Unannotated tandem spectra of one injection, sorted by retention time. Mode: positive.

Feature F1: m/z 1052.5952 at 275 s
m/z 199.1763:4,213.1608:4,245.1115:100,246.1153:13,322.1499:6,344.1752:4,373.1711:9,375.1828:4,421.2280:5,452.2332:4,453.2202:4,473.2052:4,528.2713:4,583.3262:9,588.3021:23,589.3064:9,647.3143:6,648.3124:8,659.3338:5,709.3776:7,827.4276:49,828.4307:16,829.4388:5,865.4985:5,904.4773:5,905.4501:13,906.4471:5,923.9385:4,926.4773:6,969.5315:4,970.0155:6,988.9731:4,1035.6074:4,1037.2294:5,1043.5983:6,1044.0813:12

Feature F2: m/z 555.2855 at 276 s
m/z 120.0792:100,121.0820:10,169.0939:4,199.1060:3,201.1219:3,217.1315:14,219.1462:30,220.1511:6,223.1048:77,224.1101:12,227.1000:26,228.1010:3,244.1305:3,245.1257:18,246.1273:3,247.1410:28,288.1674:3,298.1718:5,316.1620:4,318.1780:11,319.1846:3,322.1704:4,326.1676:29,327.1731:4,374.1667:4,415.2278:5,443.2299:3,445.2407:4,471.2187:20,472.2273:6,473.2338:6,534.3074:5,542.2560:6,544.3027:3,548.2679:9,549.2658:3

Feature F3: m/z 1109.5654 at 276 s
m/z 217.1319:3,227.1023:3,245.1244:5,288.1719:3,316.1559:2,318.1796:3,326.1666:7,415.2359:6,471.2242:7,472.2233:4,473.2307:4,534.2990:4,535.3149:2,542.2573:3,548.2684:60,549.2732:19,550.2839:3,562.2973:11,563.2972:4,570.2953:8,571.2935:2,717.3627:2,717.3866:3,788.4018:5,789.3973:5,792.3893:77,793.3889:30,794.3923:8,863.4193:16,864.4327:9,887.4762:18,888.4604:12,1034.5304:7,1035.5436:3,1036.5441:3,1109.5630:100

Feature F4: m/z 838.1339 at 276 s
m/z 228.1283:4,229.1606:3,231.1746:3,245.1122:100,246.1151:11,247.1180:2,253.1409:2,296.1973:3,342.1753:4,373.1759:4,395.2619:3,453.2382:2,455.2634:4,475.2143:4,486.2382:2,583.3267:16,584.3265:5,624.3827:4,625.3796:3,635.3457:2,636.3326:4,638.3463:3,653.3647:20,654.3593:13,655.3838:3,827.4262:6,828.4407:4,835.7469:2

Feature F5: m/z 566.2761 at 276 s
m/z 120.0767:48,121.0898:9,181.0937:12,186.1680:8,187.1034:15,209.0830:10,213.1291:10,215.1231:11,217.1304:31,219.1481:100,220.1462:11,223.1057:64,224.1023:12,227.0972:19,229.1594:12,243.0764:9,247.1416:75,248.1229:8,248.1458:11,273.1527:10,293.1688:9,313.1728:12,318.1750:30,319.1863:11,326.1608:9,371.2430:12,394.2166:9,408.1915:9,408.6963:12,415.2236:13,445.2404:13,471.2229:18,473.2659:13,490.6690:10,542.2573:13,563.2999:15

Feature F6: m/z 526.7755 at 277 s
m/z 116.0698:6,118.0837:10,120.0788:73,121.0815:6,169.0953:14,171.1113:7,187.1420:16,199.1059:43,217.1320:24,227.1010:93,228.1038:7,229.1164:30,229.1528:20,230.1205:8,245.1277:28,247.1288:16,267.1468:60,268.1549:18,288.1690:7,295.1425:65,296.1439:22,316.1678:9,318.1790:16,326.1714:19,344.1798:100,345.1826:12,366.1809:5,374.1715:7,392.1949:12,394.2101:34,395.2122:9,463.2337:6,465.2528:16,466.2593:6,471.2250:8,491.2508:8

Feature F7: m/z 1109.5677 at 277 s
m/z 217.1378:5,229.1508:7,245.1148:6,288.1709:4,299.1757:4,326.1748:6,415.2399:6,429.2802:4,471.2149:4,472.2249:5,473.2474:4,488.2651:5,548.2720:52,549.2813:17,550.2681:3,562.3035:19,570.2980:9,641.3464:4,713.3912:4,717.3875:4,718.3492:5,788.3893:7,792.3929:65,793.3970:32,794.3972:8,863.3749:6,863.4454:17,864.4290:11,887.4666:21,888.4684:15,889.4848:6,892.0925:4,1002.5416:4,1034.5255:7,1085.1918:5,1109.5707:100

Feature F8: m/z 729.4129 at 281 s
m/z 102.0700:6,118.0865:6,139.0079:6,174.1313:6,175.1040:9,199.1049:6,200.1357:31,215.1447:6,227.1015:26,228.1330:7,229.1156:7,229.1551:7,245.1083:8,263.1302:6,267.1287:6,308.1919:6,314.1829:7,322.1415:12,344.1791:100,345.1813:12,365.2547:6,395.2688:5,411.2041:6,455.2731:10,468.2584:6,487.2758:6,517.3231:7,531.2928:6,555.3198:7,583.3209:42,584.3347:13,630.8661:7,638.3436:9,647.3031:9,721.3832:6,725.4402:6

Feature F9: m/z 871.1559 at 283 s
m/z 118.0820:9,139.0719:5,150.0574:4,169.1362:5,200.1408:5,213.1544:4,227.1017:15,229.1505:18,231.1248:4,240.1325:6,263.1431:5,295.6934:5,296.1925:5,321.1244:5,322.1798:5,344.1814:100,345.1842:14,393.0749:4,426.2259:6,537.3109:6,548.2775:4,583.3135:15,584.3188:5,618.3253:6,635.3549:4,653.3592:28,654.3527:8,655.3570:7,706.3278:5,738.3134:4,792.3820:5,843.4775:5

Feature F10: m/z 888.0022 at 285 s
m/z 113.0592:6,173.1361:6,201.1227:10,202.1071:5,229.1540:100,230.1595:29,231.0926:5,244.1280:5,267.1176:7,283.1389:6,302.1695:8,306.1510:7,325.1852:5,327.1907:5,344.1775:9,345.1798:7,359.1964:5,387.2480:8,388.2663:5,397.2475:18,415.2424:10,439.2953:6,440.3036:6,467.0423:5,470.3122:6,498.2864:5,516.2891:8,517.3002:6,552.4054:8,689.4350:9,712.4028:9,787.9517:5,824.0976:5,853.2179:6

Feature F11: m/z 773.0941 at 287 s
m/z 101.0700:8,102.0558:7,150.0568:53,155.1144:6,183.1109:6,197.1222:5,199.1047:10,200.1368:100,201.1389:12,226.1090:6,227.1009:49,228.0947:7,228.1296:60,229.1446:13,246.1180:6,249.1235:74,250.1192:9,295.1506:6,298.1675:9,326.1678:50,342.1770:10,343.1748:6,395.2681:7,454.3020:6,455.2581:8,467.7647:6,475.2148:72,476.2148:7,477.2179:14,554.3304:6,580.8406:7,581.3492:7,583.3176:61,584.3234:18,638.3411:8,682.3815:6

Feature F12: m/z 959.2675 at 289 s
m/z 116.0696:5,159.0821:5,169.1294:10,182.0940:6,198.1192:6,200.1363:8,201.1228:19,202.0681:6,208.9060:6,230.1112:12,245.1100:100,246.1120:15,263.1410:10,269.2094:7,277.1098:8,281.1375:8,300.1811:15,342.1763:5,395.2560:9,427.2691:7,455.2650:23,463.2456:16,474.9755:6,537.2881:6,554.3270:9,583.3189:33,584.3001:9,638.3724:6,683.3751:5,684.9601:6,827.4136:5,829.4134:6,840.1161:8,900.9231:6,918.4218:5,928.4639:6

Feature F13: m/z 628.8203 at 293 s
m/z 120.0783:80,219.1380:7,223.1066:100,224.1115:12,227.0987:10,229.1479:10,245.1243:16,247.1408:9,267.1494:38,268.1565:9,285.1263:7,295.1437:39,296.1452:17,298.1796:9,321.1601:7,322.1723:9,326.1637:27,344.1409:8,374.1660:7,393.1689:7,393.2168:8,394.2097:25,395.2144:11,437.2688:7,465.2453:11,466.2569:7,471.2278:20,473.2312:12,488.2603:8,503.7926:8,548.2674:37,549.2802:7,562.2953:10,570.2850:12,571.2916:12,620.2861:8

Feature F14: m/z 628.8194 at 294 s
m/z 120.0783:67,121.0829:9,199.1043:6,217.1324:6,219.1483:12,223.1051:100,224.1089:11,225.1080:5,227.1019:19,228.1040:5,229.1516:4,245.1255:19,247.1410:10,267.1451:28,268.1490:6,295.1420:43,296.1431:8,298.1721:4,316.1580:4,322.1790:9,326.1677:33,328.1732:3,394.2094:23,395.2124:8,437.2525:4,465.2479:13,466.2559:4,471.2202:20,472.2223:6,473.2463:5,542.2950:6,548.2719:19,549.2705:5,562.3038:5,570.2841:8,571.2899:4

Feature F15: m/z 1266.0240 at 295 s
m/z 245.1104:100,246.1132:14,295.2375:7,342.1817:13,373.1756:20,453.2383:6,515.2011:6,539.3423:6,583.3198:10,584.3199:12,640.3361:6,682.3895:6,708.3797:6,827.4207:31,828.4491:9,969.0439:6,1088.0447:6,1133.9941:7,1153.4152:6,1179.9402:7,1182.2284:6,1205.8723:7,1264.2838:9,1266.0411:17

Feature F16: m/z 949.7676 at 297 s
m/z 101.0718:3,136.0753:5,197.1274:4,223.0948:4,243.0935:3,245.1110:100,246.1146:19,247.1326:4,277.0992:3,300.1919:5,309.1973:3,343.1844:3,356.1434:5,365.2181:3,373.1697:10,395.2597:3,396.2654:3,402.2303:3,455.2629:9,463.2566:5,472.2705:3,486.2507:3,537.2985:3,555.3350:3,560.3036:3,583.3266:14,584.3278:8,683.3873:3,751.4644:4,809.4271:3,827.4258:8,835.5018:3,836.5350:3,840.7318:3,926.5018:6,946.5765:3

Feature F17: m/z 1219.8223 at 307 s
m/z 335.2350:2,353.2449:18,354.2478:5,371.2553:9,372.2583:2,389.2661:46,390.2692:12,407.2758:5,795.5385:8,796.5420:4,813.5491:100,814.5519:53,815.5558:14,816.5588:2

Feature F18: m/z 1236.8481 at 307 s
m/z 353.2445:5,389.2665:12,390.2708:4,407.2764:4,424.3033:100,425.3063:25,426.3099:4,429.2585:3,813.5508:33,814.5550:16,815.5585:5,830.5775:28,831.5804:15,832.5819:4,835.5316:8

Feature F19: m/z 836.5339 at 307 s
m/z 353.2431:5,354.2454:2,371.2519:2,389.2630:3,390.2666:2,429.2562:100,430.2599:28,431.2627:5,447.2664:30,448.2700:8,836.5287:4

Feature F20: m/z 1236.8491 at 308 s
m/z 353.2443:5,371.2526:2,389.2654:13,390.2677:3,407.2728:4,424.3012:100,425.3052:26,426.3073:4,429.2559:2,813.5455:33,814.5495:18,815.5544:5,830.5728:33,831.5756:18,832.5824:4,835.5299:9

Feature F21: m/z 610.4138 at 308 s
m/z 235.1473:2,245.1510:10,253.1557:4,271.1676:15,272.1690:4,285.1801:2,317.2248:4,335.2319:25,336.2347:7,353.2440:100,354.2465:25,355.2463:3,371.2540:59,372.2571:13,389.2645:64,390.2678:18,391.2749:2,407.2719:3

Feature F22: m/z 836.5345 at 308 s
m/z 353.2433:4,354.2491:3,371.2536:2,389.2622:2,429.2569:100,430.2607:27,431.2661:5,447.2677:28,448.2706:9,836.5327:3

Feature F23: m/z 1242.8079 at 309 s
m/z 353.2424:2,389.2658:5,390.2679:3,424.3030:29,425.3051:24,426.3090:9,429.2567:37,430.2621:10,447.2667:12,813.5456:4,814.5502:9,815.5551:8,816.5609:2,830.5692:3,831.5735:7,832.5798:7,833.5743:3,835.5282:100,836.5313:49,837.5327:16,838.5327:3

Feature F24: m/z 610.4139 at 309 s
m/z 245.1525:11,253.1573:5,271.1695:21,272.1727:2,297.1836:3,317.2265:4,335.2353:34,336.2379:7,353.2460:100,354.2483:30,355.2454:2,371.2569:53,372.2627:14,373.2601:3,389.2677:65,390.2713:15,391.2783:2

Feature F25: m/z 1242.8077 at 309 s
m/z 353.2432:4,354.2487:2,389.2657:6,390.2658:3,407.2782:4,408.2833:2,424.3037:26,425.3059:25,426.3095:14,429.2582:44,430.2570:10,431.2640:2,447.2674:10,448.2705:3,813.5407:3,814.5577:8,815.5660:5,816.5454:3,830.5790:2,831.5775:6,832.5699:5,833.5919:4,835.5276:100,836.5331:54,837.5388:17,838.5385:4

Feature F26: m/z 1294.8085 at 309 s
m/z 424.3033:8,425.3065:4,429.2614:10,430.2612:2,447.2707:3,482.2534:3,482.3058:2,487.2153:3,813.5471:4,814.5517:2,830.5763:9,831.5819:10,832.5902:3,835.5314:100,836.5331:54,837.5389:12,888.5370:10,889.5345:7,890.5459:4,891.5339:2,893.4932:8

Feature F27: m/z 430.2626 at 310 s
m/z 102.0621:9,107.0814:11,110.9735:8,135.1082:13,139.0698:19,173.1297:9,195.1402:9,197.1287:16,202.1071:9,221.1106:10,225.1293:11,225.1691:12,239.1256:9,243.1714:13,268.9825:14,271.1781:11,299.1370:11,344.1531:9,353.2422:26,354.2508:16,430.2594:100

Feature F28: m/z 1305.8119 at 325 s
m/z 431.2916:4,432.2776:7,433.2873:3,486.2906:3,489.2335:57,490.2359:8,491.2332:23,492.2248:6,817.5891:2,839.5662:59,840.5699:51,841.5729:20,842.5829:10,861.5477:12,862.5550:2,892.5769:3,894.5625:6,895.5671:4,896.4913:2,897.5256:100,898.5231:61,899.5287:42,899.7247:2,900.5240:19,901.5261:3,1272.8722:2

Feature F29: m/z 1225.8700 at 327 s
m/z 355.2603:17,356.2643:4,373.2714:65,374.2758:15,391.2828:8,392.2867:3,781.5592:2,799.5704:12,800.5720:6,817.5808:100,818.5841:54,819.5851:16,820.5911:3

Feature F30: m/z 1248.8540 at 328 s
m/z 355.2563:4,356.2585:2,373.2722:10,374.2779:5,391.2796:2,426.3173:35,427.3222:29,428.3257:8,431.2745:48,432.2774:9,449.2834:3,800.5823:3,817.5824:11,818.5812:26,819.5850:22,820.5878:10,821.5900:3,834.6031:6,835.6072:15,836.6109:15,837.6116:4,839.5605:100,840.5640:52,841.5688:22,842.5685:4,855.5229:3

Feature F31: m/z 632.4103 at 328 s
m/z 99.0441:2,125.0198:2,147.0756:3,167.1159:2,213.1664:3,224.0970:5,225.0779:4,227.1244:3,255.1183:3,269.1808:2,289.1415:2,337.2442:4,355.2605:100,356.2649:24,373.2708:30,374.2727:4,375.2842:3,392.2763:3,427.2587:2,428.2769:3,431.2782:10,432.2758:5,464.2429:2,465.2554:9,466.2367:3,605.3981:2,614.4077:2

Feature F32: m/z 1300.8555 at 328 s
m/z 431.2726:10,484.3275:4,489.2327:7,835.6158:2,839.5609:100,840.5667:59,841.5663:10,842.5569:2,892.5560:6,893.5801:6,894.5671:3,897.5205:12

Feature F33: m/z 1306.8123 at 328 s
m/z 431.2745:8,432.2849:4,489.2314:56,490.2308:11,491.2305:10,492.2349:4,839.5626:19,840.5612:22,841.5682:20,842.5686:4,861.5551:4,894.5566:2,894.5940:3,895.5051:2,896.5575:3,897.5201:100,898.5255:45,899.3865:2,899.5145:43,900.5181:18,901.5248:2

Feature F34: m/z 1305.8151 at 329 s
m/z 373.2783:2,431.2746:11,432.2788:3,486.2737:2,489.2299:59,490.2398:11,491.2239:20,492.2338:4,839.5582:46,840.5610:44,841.5673:13,842.5665:5,861.5344:5,862.5419:4,894.5751:3,895.5724:2,897.5170:100,898.5215:50,899.5168:49,900.5175:13

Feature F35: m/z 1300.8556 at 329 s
m/z 431.2691:7,484.2917:2,489.2288:10,817.5613:2,836.6456:2,839.5576:100,840.5651:49,841.5591:10,842.5627:2,892.5750:8,893.5864:6,894.5646:4,897.5127:17

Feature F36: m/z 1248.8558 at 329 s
m/z 279.0948:3,343.1779:2,355.2555:4,373.2680:11,374.2722:8,375.2726:3,426.3181:24,427.3186:25,428.3245:8,431.2750:29,432.2692:15,450.2837:3,578.5337:2,800.6049:3,817.5786:7,818.5822:19,819.5897:22,820.5767:9,821.5916:3,834.5974:5,835.6140:18,836.6179:10,837.6225:5,839.5585:100,839.6617:2,840.5640:43,841.5572:12,842.5732:5,1151.4390:3

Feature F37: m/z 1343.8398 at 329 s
m/z 168.0610:3,431.2795:8,839.5621:100,840.5670:35,841.5741:13,921.4823:3,932.7797:3,937.5311:5

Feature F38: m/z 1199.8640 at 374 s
m/z 415.2770:100,416.2797:25,417.2826:4,433.2870:17,434.2902:4,807.5665:100,808.5688:61,809.5724:17,810.5722:3

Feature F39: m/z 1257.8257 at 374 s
m/z 241.0754:2,415.2820:3,417.2911:3,473.2394:100,474.2428:40,475.2397:28,476.2397:8,477.2443:2,829.5552:5,865.5283:17,866.5443:15,867.5357:11,868.5446:3

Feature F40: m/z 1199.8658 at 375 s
m/z 415.2799:100,416.2833:26,417.2869:4,433.2897:16,434.2942:4,807.5722:99,808.5751:54,809.5769:14,810.5801:3

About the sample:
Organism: Mus musculus
Instrument: maXis
Preparation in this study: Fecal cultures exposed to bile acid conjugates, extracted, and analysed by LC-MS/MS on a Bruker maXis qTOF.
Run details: method: LC-MS maXis; dose: 5 uM; treatment: Gly-conjugated bile acid; material: fecal culture
Study: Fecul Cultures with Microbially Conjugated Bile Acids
